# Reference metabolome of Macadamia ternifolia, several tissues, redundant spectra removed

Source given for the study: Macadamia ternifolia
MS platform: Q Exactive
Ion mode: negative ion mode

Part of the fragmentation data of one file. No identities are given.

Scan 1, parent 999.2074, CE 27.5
1. 345.0623 100
2. 521.0950 38
3. 315.0155 32
4. 330.0388 29
5. 477.1047 28
6. 271.0254 22
7. 299.0204 19
8. 315.0521 19
9. 287.0205 16
10. 113.0236 11
11. 300.0277 9
12. 346.0656 9
13. 259.0253 8
14. 85.0285 8
15. 175.0245 6
16. 71.0127 6
17. 243.0300 6
18. 522.0984 5
19. 462.0812 5
20. 478.1078 3
21. 99.0079 3
22. 316.0187 3
23. 95.0129 2
24. 491.0840 2
25. 215.0348 2
26. 331.0423 2
27. 203.0349 2
28. 231.0300 2

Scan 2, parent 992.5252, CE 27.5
1. 992.5252 100
2. 184.0401 70
3. 311.1300 26
4. 965.5128 20
5. 338.1407 13
6. 255.2338 12
7. 295.1220 10
8. 283.1352 8
9. 188.0477 7
10. 267.1033 7
11. 966.5254 6
12. 198.0553 6
13. 294.1137 6
14. 329.1395 6
15. 160.0527 6
16. 197.0475 5
17. 71.0128 5
18. 213.0418 5
19. 185.0449 5
20. 285.1509 4
21. 948.4952 4
22. 159.0444 4
23. 241.1246 4
24. 171.0323 4
25. 214.0643 4
26. 267.1373 4
27. 200.0478 3
28. 754.2963 3
29. 146.0364 3
30. 212.0338 3
31. 186.0689 3
32. 185.0612 3
33. 949.5121 3
34. 101.0238 3
35. 293.1190 3
36. 69.9266 3

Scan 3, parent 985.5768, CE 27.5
1. 309.2080 100
2. 291.1974 22
3. 397.1361 12
4. 310.2114 9
5. 277.2180 6
6. 415.1470 4
7. 247.2071 4
8. 71.0127 3
9. 153.1280 3
10. 89.0234 3
11. 181.1232 2
12. 197.1181 2
13. 273.1870 2

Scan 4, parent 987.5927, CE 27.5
1. 311.2236 100
2. 195.1389 9
3. 293.2130 7
4. 312.2269 7
5. 397.1360 4
6. 277.2179 3
7. 167.1438 2

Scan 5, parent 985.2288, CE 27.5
1. 477.1049 100
2. 299.0204 64
3. 271.0254 50
4. 315.0515 41
5. 507.1158 36
6. 300.0274 23
7. 344.0544 17
8. 462.0817 13
9. 478.1083 10
10. 243.0301 8
11. 301.0354 7
12. 242.0224 6
13. 273.0411 6
14. 345.0616 6
15. 258.0175 5
16. 316.0565 5
17. 314.0436 5
18. 272.0301 4
19. 329.0309 4
20. 508.1202 4
21. 286.0129 4
22. 270.0173 3
23. 315.0168 3
24. 330.0383 3
25. 241.0145 2
26. 255.0305 2
27. 227.0347 2

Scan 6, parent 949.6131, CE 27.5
1. 295.2285 100
2. 397.1360 67
3. 255.2334 32
4. 415.1467 19
5. 71.0127 14
6. 195.1389 14
7. 277.2179 13
8. 89.0234 13
9. 101.0236 11
10. 296.2320 8
11. 653.3771 8
12. 235.0824 6
13. 113.0236 5
14. 125.0238 5
15. 398.1398 4
16. 119.0342 3
17. 85.0285 3
18. 87.0077 3
19. 305.0890 3
20. 179.0559 3
21. 161.0450 2
22. 97.0286 2
23. 143.0344 2
24. 256.2370 2
25. 73.0284 2
26. 287.0781 2

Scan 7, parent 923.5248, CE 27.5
1. 209.1183 100
2. 255.2336 58
3. 397.1360 48
4. 71.0127 20
5. 379.1257 18
6. 227.1290 13
7. 89.0235 11
8. 101.0238 11
9. 415.1461 7
10. 653.3751 7
11. 210.1218 7
12. 113.0235 7
13. 87.0078 6
14. 85.0285 5
15. 83.0492 5
16. 235.0830 5
17. 125.0238 4
18. 161.0451 4
19. 69.9250 4
20. 256.2364 4
21. 607.2618 4
22. 69.9211 4
23. 179.0556 3
24. 398.1402 3
25. 73.0284 3
26. 165.1274 3
27. 119.0342 3
28. 97.0287 3
29. 163.1127 3
30. 71.0089 3
31. 287.0769 2
32. 305.0894 2
33. 95.0132 2

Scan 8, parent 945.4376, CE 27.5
1. 493.1000 100
2. 330.0388 54
3. 315.0157 15
4. 287.0203 15
5. 301.0363 14
6. 331.0454 14
7. 494.1036 9
8. 259.0253 9
9. 286.0129 7
10. 316.0220 5
11. 271.0253 4
12. 243.0304 4
13. 151.0032 4
14. 269.0095 3
15. 178.9984 3
16. 215.0347 2

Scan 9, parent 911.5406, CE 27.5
1. 277.2180 100
2. 341.1098 73
3. 71.0127 54
4. 89.0234 49
5. 323.0992 38
6. 601.3247 35
7. 309.2080 28
8. 209.1184 27
9. 101.0236 27
10. 113.0236 25
11. 179.0559 22
12. 119.0343 19
13. 291.1974 19
14. 87.0078 14
15. 307.1922 11
16. 278.2215 11
17. 85.0285 9
18. 143.0344 9
19. 161.0451 9
20. 83.0129 8
21. 342.1129 7
22. 602.3268 6
23. 319.2282 5
24. 289.1818 5
25. 291.2333 5
26. 165.1281 4
27. 247.2070 4
28. 72.9920 4
29. 163.1124 4
30. 125.0964 3
31. 324.1023 3
32. 95.0129 3
33. 73.0283 3
34. 131.0342 3
35. 325.2033 3
36. 543.2820 3

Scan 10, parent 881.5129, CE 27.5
1. 209.1183 100
2. 255.2335 77
3. 201.1131 76
4. 397.1362 67
5. 71.0127 29
6. 89.0234 21
7. 101.0236 19
8. 379.1255 14
9. 227.1291 13
10. 653.3768 12
11. 415.1462 11
12. 113.0237 10
13. 125.0237 9
14. 235.0825 7
15. 256.2375 7
16. 210.1216 7
17. 398.1396 6
18. 881.5010 6
19. 179.0554 6
20. 85.0284 6
21. 119.0342 6
22. 87.0078 5
23. 161.0453 5
24. 97.0288 5
25. 61.9873 5
26. 171.1025 5
27. 83.0491 4
28. 581.2482 4
29. 202.1168 4
30. 293.2133 4
31. 69.9512 4
32. 163.1122 4
33. 73.0285 3
34. 143.0344 3
35. 225.1139 3
36. 589.2512 3

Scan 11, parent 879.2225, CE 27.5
1. 463.0894 100
2. 316.0232 84
3. 271.0255 27
4. 317.0298 21
5. 287.0206 16
6. 464.0930 12
7. 151.0032 6
8. 125.0238 6
9. 178.9982 5
10. 270.0177 5
11. 214.0274 4
12. 259.0251 4
13. 242.0221 3
14. 253.0725 3
15. 300.0279 3
16. 243.0298 2
17. 301.0360 2
18. 137.0238 2

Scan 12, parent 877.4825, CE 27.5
1. 877.4823 100
2. 197.1182 54
3. 255.2335 30
4. 71.0127 13
5. 89.0234 9
6. 101.0235 9
7. 179.1072 4
8. 69.0335 4
9. 397.1362 4
10. 241.1080 3
11. 113.0236 3
12. 85.0285 3
13. 223.0981 3
14. 198.1217 3
15. 161.0969 3
16. 125.0237 3
17. 256.2368 3
18. 119.0342 2
19. 221.0667 2
20. 87.0076 2
21. 72.9919 2
22. 97.0285 2
23. 83.0126 2
24. 151.1125 2
25. 171.1019 2
26. 125.0960 1
27. 161.0449 1
28. 859.4680 1
29. 73.0283 1
30. 291.1963 1
31. 71.0490 1
32. 99.0078 1

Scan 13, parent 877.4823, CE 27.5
1. 877.4822 100
2. 255.2334 43
3. 197.1182 34
4. 71.0127 14
5. 89.0235 9
6. 101.0235 9
7. 179.1076 5
8. 69.0334 4
9. 113.0237 4
10. 161.0967 3
11. 256.2370 3
12. 85.0285 2
13. 151.1122 2
14. 121.0288 2
15. 87.0077 2
16. 97.0286 2
17. 241.1085 2
18. 73.0283 2
19. 397.1360 2
20. 125.0241 2
21. 125.0963 2
22. 119.0342 2
23. 209.1184 2
24. 221.0667 2
25. 83.0129 1
26. 198.1215 1
27. 223.0979 1
28. 72.9920 1
29. 161.0448 1
30. 235.0828 1
31. 95.0131 1
32. 99.0079 1
33. 123.0807 1
34. 71.0491 1

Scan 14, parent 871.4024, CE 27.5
1. 162.0192 100
2. 349.2756 86
3. 871.4018 75
4. 146.0242 36
5. 78.9579 24
6. 96.9591 18
7. 135.0081 14
8. 546.3221 14
9. 347.2599 14
10. 674.3568 13
11. 118.0289 12
12. 350.2798 11
13. 71.0127 10
14. 161.0114 9
15. 137.0240 8
16. 136.0159 8
17. 140.0114 8
18. 89.0236 6
19. 70.0816 5
20. 214.0483 5
21. 61.9870 4
22. 152.9951 4
23. 101.0236 4
24. 327.2171 3
25. 196.0382 3
26. 125.0237 3
27. 209.1185 3
28. 85.0285 3
29. 119.0338 2
30. 163.0227 2
31. 123.0078 2
32. 171.1023 2
33. 309.2054 2
34. 467.2829 2
35. 147.0304 2
36. 109.0287 2

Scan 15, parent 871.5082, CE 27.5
1. 325.2028 100
2. 307.1923 80
3. 209.1183 54
4. 197.1182 13
5. 185.1180 12
6. 127.0758 10
7. 171.1024 10
8. 326.2060 9
9. 153.0917 8
10. 289.1817 8
11. 308.1953 7
12. 309.2080 6
13. 238.1214 5
14. 291.1973 4
15. 125.0963 4
16. 83.0492 3
17. 210.1218 3
18. 245.1909 3
19. 71.0128 3
20. 163.1123 3
21. 139.0755 2
22. 99.0806 2
23. 155.1072 2
24. 165.1279 2
25. 256.1317 2
26. 191.1438 2

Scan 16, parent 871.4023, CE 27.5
1. 162.0192 100
2. 349.2756 73
3. 871.4012 56
4. 146.0243 44
5. 78.9580 21
6. 96.9592 14
7. 118.0291 14
8. 546.3209 13
9. 135.0081 12
10. 347.2589 11
11. 350.2793 10
12. 674.3548 9
13. 147.0319 9
14. 307.1917 9
15. 71.0128 8
16. 209.1186 7
17. 137.0238 6
18. 161.0110 6
19. 140.0111 6
20. 214.0483 5
21. 308.1966 5
22. 136.0158 5
23. 171.1023 4
24. 544.2999 4
25. 325.2019 4
26. 89.0233 4
27. 196.0376 3
28. 101.0234 3
29. 210.1215 3
30. 61.9870 3
31. 163.0224 3
32. 309.2040 3
33. 152.9948 2
34. 85.0283 2
35. 113.0233 2
36. 172.1053 2

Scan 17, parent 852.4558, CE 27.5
1. 184.0401 100
2. 852.4564 80
3. 311.1296 30
4. 338.1406 27
5. 825.4454 21
6. 295.1217 14
7. 277.2179 13
8. 213.0419 9
9. 592.2415 9
10. 267.1033 9
11. 198.0554 9
12. 283.1351 7
13. 185.0450 7
14. 197.0472 7
15. 294.1147 7
16. 188.0476 7
17. 160.0528 7
18. 808.4319 7
19. 159.0445 6
20. 212.0340 6
21. 329.1404 6
22. 809.4365 6
23. 146.0366 5
24. 826.4485 5
25. 171.0322 5
26. 200.0478 5
27. 241.1236 5
28. 187.0396 5
29. 267.1392 4
30. 285.1504 4
31. 209.1183 4
32. 172.0523 4
33. 71.0127 4
34. 185.0609 4
35. 312.1301 4
36. 214.0635 4

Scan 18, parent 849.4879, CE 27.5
1. 849.4878 100
2. 255.2334 43
3. 169.1230 37
4. 71.0128 13
5. 59.0126 13
6. 89.0235 10
7. 151.1124 9
8. 101.0236 9
9. 213.1132 5
10. 113.0237 5
11. 256.2366 4
12. 85.0283 3
13. 87.0077 2
14. 97.0649 2
15. 397.1357 2
16. 119.0340 2
17. 73.0283 2
18. 125.0238 2
19. 170.1265 2
20. 97.0285 2
21. 72.9919 1
22. 221.0665 1
23. 83.0128 1
24. 95.0488 1
25. 95.0130 1
26. 143.0344 1
27. 99.0078 1
28. 235.0823 1
29. 593.2472 1

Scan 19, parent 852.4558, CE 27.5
1. 184.0402 100
2. 852.4564 82
3. 311.1300 34
4. 825.4459 22
5. 592.2420 19
6. 338.1412 18
7. 188.0477 12
8. 329.1406 11
9. 295.1218 10
10. 213.0421 9
11. 283.1345 8
12. 198.0552 8
13. 185.0449 8
14. 197.0475 7
15. 808.4342 7
16. 160.0526 7
17. 61.9872 7
18. 809.4365 7
19. 826.4459 7
20. 565.2315 7
21. 171.0321 6
22. 212.0345 6
23. 267.1042 6
24. 146.0369 6
25. 277.2188 6
26. 159.0447 6
27. 312.1283 6
28. 294.1151 5
29. 241.1236 5
30. 267.1384 4
31. 356.1501 4
32. 187.0402 4
33. 214.0635 4
34. 285.1498 4
35. 187.0755 4
36. 285.1140 4

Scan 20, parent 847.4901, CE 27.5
1. 847.4895 100
2. 80.9641 68
3. 225.0074 17
4. 94.9799 16
5. 79.9563 13
6. 164.9859 9
7. 71.0127 7
8. 148.9909 6
9. 78.9848 6
10. 152.9858 6
11. 134.9750 4
12. 122.9749 3
13. 125.0238 3
14. 87.0077 3
15. 206.9962 3
16. 85.0283 2
17. 106.9799 2
18. 101.0234 2
19. 591.2504 2
20. 69.9551 2
21. 63.9611 1
22. 97.0284 1

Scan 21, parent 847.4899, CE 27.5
1. 847.4891 100
2. 80.9641 75
3. 225.0075 20
4. 94.9799 16
5. 79.9563 15
6. 164.9858 14
7. 71.0127 8
8. 148.9908 7
9. 152.9858 7
10. 78.9849 7
11. 134.9750 5
12. 122.9749 3
13. 206.9965 3
14. 125.0239 3
15. 101.0235 3
16. 106.9797 3
17. 85.0283 3
18. 87.0079 3
19. 591.2461 2
20. 82.9600 2
21. 255.2334 2
22. 136.9906 2
23. 63.9612 1
24. 537.2746 1

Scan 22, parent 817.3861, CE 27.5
1. 59.0127 100
2. 141.0164 60
3. 61.9872 13
4. 397.1362 11
5. 277.2179 6
6. 359.2216 4
7. 437.1285 4
8. 71.0128 3
9. 697.3409 3
10. 101.0236 2
11. 419.1190 2

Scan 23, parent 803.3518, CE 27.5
1. 327.2183 100
2. 171.1022 16
3. 211.1339 15
4. 328.2217 10
5. 229.1446 10
6. 85.0285 5
7. 221.1183 3
8. 291.1972 3
9. 97.0650 3
10. 183.1388 3
11. 239.1289 2

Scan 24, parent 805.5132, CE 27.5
1. 291.1974 100
2. 111.0807 8
3. 292.2009 8
4. 195.1390 6
5. 277.2181 5
6. 247.2072 2
7. 167.1074 2

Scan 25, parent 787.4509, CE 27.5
1. 209.1183 100
2. 309.2079 71
3. 291.1975 28
4. 227.1288 16
5. 545.2979 15
6. 253.0932 11
7. 71.0127 8
8. 59.0126 6
9. 310.2115 6
10. 737.4137 5
11. 210.1217 5
12. 83.0492 5
13. 101.0235 4
14. 165.1279 4
15. 235.0829 4
16. 163.1120 4
17. 527.2838 3
18. 171.1021 3
19. 247.2079 3
20. 755.4191 3
21. 89.0233 3
22. 113.0236 3
23. 201.1133 3
24. 292.2003 3
25. 181.1231 3
26. 273.1863 2
27. 211.1340 2
28. 546.3000 2

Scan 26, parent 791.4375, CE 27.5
1. 209.1187 100
2. 277.2178 92
3. 69.9513 71
4. 78.9579 39
5. 69.9472 32
6. 152.9952 30
7. 80.9640 29
8. 508.1433 21
9. 111.1172 18
10. 96.9283 18
11. 188.8007 17
12. 61.9870 17
13. 290.2642 17
14. 495.7281 15
15. 60.8951 14

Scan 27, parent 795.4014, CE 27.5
1. 59.0127 100
2. 141.0164 60
3. 397.1361 9
4. 255.2333 6
5. 337.2367 4
6. 675.3589 4
7. 437.1288 3
8. 71.0128 2
9. 89.0230 2
10. 653.3747 2

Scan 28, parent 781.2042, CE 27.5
1. 96.9687 100
2. 78.9580 41
3. 439.0869 32

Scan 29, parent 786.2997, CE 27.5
1. 306.0773 100
2. 143.0456 39
3. 128.0347 29
4. 272.0894 19
5. 74.0236 12
6. 254.0788 11
7. 179.0459 10
8. 99.0555 10
9. 160.0069 9
10. 210.0885 9
11. 786.2985 7
12. 332.0927 7
13. 307.0805 6
14. 86.0237 5
15. 58.0287 5
16. 288.0671 5
17. 177.0335 4
18. 146.0456 4
19. 135.0559 3
20. 167.0460 3
21. 153.0665 3
22. 127.0506 2
23. 145.0609 2
24. 185.0561 2
25. 87.0554 2

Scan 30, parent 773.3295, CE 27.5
1. 96.9592 100
2. 78.9580 5
3. 79.9563 3

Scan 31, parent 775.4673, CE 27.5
1. 96.9592 100
2. 387.1307 13
3. 225.0769 11
4. 210.0533 9
5. 78.9580 8
6. 166.0631 6
7. 79.9563 2

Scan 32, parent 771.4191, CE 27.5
1. 209.1183 100
2. 307.1924 31
3. 171.1022 15
4. 325.2029 15
5. 227.1291 14
6. 253.0934 9
7. 543.2814 8
8. 289.1820 8
9. 61.9872 7
10. 153.0916 7
11. 210.1218 7
12. 753.4108 6
13. 83.0491 6
14. 163.1123 5
15. 59.0127 5
16. 71.0127 4
17. 101.0235 4
18. 197.1183 4
19. 735.3983 4
20. 308.1953 4
21. 185.1181 3
22. 89.0234 3
23. 165.1282 3
24. 309.2077 3
25. 125.0963 3
26. 235.0827 3
27. 771.4229 2
28. 113.0235 2
29. 245.1902 2
30. 561.2936 2
31. 96.9594 2
32. 191.1076 2
33. 201.1125 2

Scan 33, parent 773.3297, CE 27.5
1. 96.9592 100
2. 78.9580 6
3. 79.9563 3

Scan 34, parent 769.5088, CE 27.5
1. 88.9871 100
2. 677.4982 90
3. 72.9920 74
4. 83.0492 42
5. 675.4828 37
6. 691.4799 33
7. 676.4857 28
8. 225.1608 27
9. 692.4808 20
10. 678.5009 19
11. 673.4703 17
12. 81.0335 15
13. 61.9872 14
14. 451.3291 12
15. 60.9919 11
16. 89.0235 11
17. 89.9902 9
18. 90.9913 7
19. 224.1772 7
20. 559.3986 6
21. 674.4681 6
22. 709.4954 5
23. 450.3462 4
24. 91.0026 4
25. 226.1641 4
26. 333.2307 4
27. 59.0127 3
28. 125.0713 3
29. 75.0076 3
30. 90.0185 3
31. 207.1510 3
32. 88.0029 3
33. 595.4247 3
34. 679.4908 3
35. 691.3685 3
36. 92.0246 2

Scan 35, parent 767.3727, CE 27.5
1. 309.2080 100
2. 61.9872 56
3. 197.1183 49
4. 415.1466 39
5. 397.1359 30
6. 80.9641 27
7. 79.9563 25
8. 71.0127 23
9. 59.0127 22
10. 225.0074 13
11. 89.0234 13
12. 101.0236 13
13. 111.0807 12
14. 593.2659 12
15. 291.1971 12
16. 310.2109 11
17. 96.9593 9
18. 94.9798 7
19. 164.9856 7
20. 125.0238 6
21. 113.0236 6
22. 707.3474 6
23. 85.0287 6
24. 119.0342 5
25. 211.1338 5
26. 169.1230 5
27. 87.0076 5
28. 179.0557 4
29. 134.9749 3
30. 235.0821 3
31. 152.9856 3
32. 97.0285 3
33. 78.9848 3
34. 122.9750 3
35. 143.0344 3
36. 199.1334 3

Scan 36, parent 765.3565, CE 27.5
1. 88.9871 100
2. 60.9920 17
3. 89.0234 13
4. 88.0030 3
5. 87.0078 2

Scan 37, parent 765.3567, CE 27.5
1. 88.9871 100
2. 60.9920 16
3. 89.0234 9
4. 88.0031 3

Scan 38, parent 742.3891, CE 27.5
1. 61.9872 100
2. 209.1181 4
3. 277.2181 3
4. 278.2211 2
5. 201.1127 2

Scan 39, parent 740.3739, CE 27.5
1. 61.9872 100

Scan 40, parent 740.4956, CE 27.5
1. 61.9872 100
2. 680.5068 4
3. 679.5046 2
